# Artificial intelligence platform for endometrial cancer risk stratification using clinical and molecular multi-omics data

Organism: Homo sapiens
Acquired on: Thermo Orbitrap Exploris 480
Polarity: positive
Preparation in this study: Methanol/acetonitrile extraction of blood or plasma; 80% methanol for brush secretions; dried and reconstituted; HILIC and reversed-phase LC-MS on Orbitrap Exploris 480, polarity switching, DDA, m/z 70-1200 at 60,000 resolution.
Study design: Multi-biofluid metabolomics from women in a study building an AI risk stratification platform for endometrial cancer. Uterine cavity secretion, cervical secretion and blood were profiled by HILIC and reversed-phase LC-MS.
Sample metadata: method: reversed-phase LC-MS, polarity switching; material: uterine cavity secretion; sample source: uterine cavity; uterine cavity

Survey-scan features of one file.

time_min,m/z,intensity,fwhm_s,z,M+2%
9.47,441.355,8.5e6,3,1,-
9.47,100.112,8.2e6,34,-,-
9.47,88.290,1.7e6,11,-,-
9.47,816.583,1.1e6,4,-,-
9.47,132.145,1.0e6,15,-,-
9.47,909.654,8.9e5,32,-,-
9.47,457.329,6.7e5,3,-,-
9.48,860.666,2.5e6,3,1,-
9.48,83.060,1.7e6,27,-,-
9.48,296.295,1.5e6,6,-,-
9.48,159.149,1.1e6,20,-,-
9.48,626.520,9.4e5,3,-,-
9.48,449.396,8.9e5,5,-,-
9.48,546.487,6.4e5,11,-,-
9.50,775.564,7.1e5,5,-,-
9.51,776.572,5.3e6,63,-,-
9.51,816.637,2.8e6,3,-,-
9.51,539.415,1.1e6,7,1,-
9.51,386.309,8.5e5,3,-,-
9.51,605.425,8.1e5,36,-,-
9.52,336.326,4.6e6,3,1,-
9.52,820.618,3.2e6,11,1,-
9.52,746.568,3.0e6,10,-,-
9.52,575.467,1.6e6,11,-,-
9.52,370.332,1.4e6,3,-,-
9.52,582.493,9.8e5,5,-,-
9.52,753.552,9.7e5,3,2,-
9.52,88.402,8.8e5,11,-,-
9.52,371.315,8.0e5,3,-,-
9.52,547.435,6.5e5,7,-,-
9.53,375.347,1.0e7,3,1,-
9.53,401.283,4.2e6,3,1,-
9.53,98.984,3.9e6,2,-,-
9.53,392.373,3.9e6,3,1,-
9.53,88.076,3.0e6,93,-,-
9.53,397.328,2.4e6,3,-,-
9.53,731.538,1.2e6,3,2,-
9.53,319.299,1.2e6,3,-,-
9.54,772.620,3.2e6,7,-,-
9.54,423.323,2.0e6,4,-,-
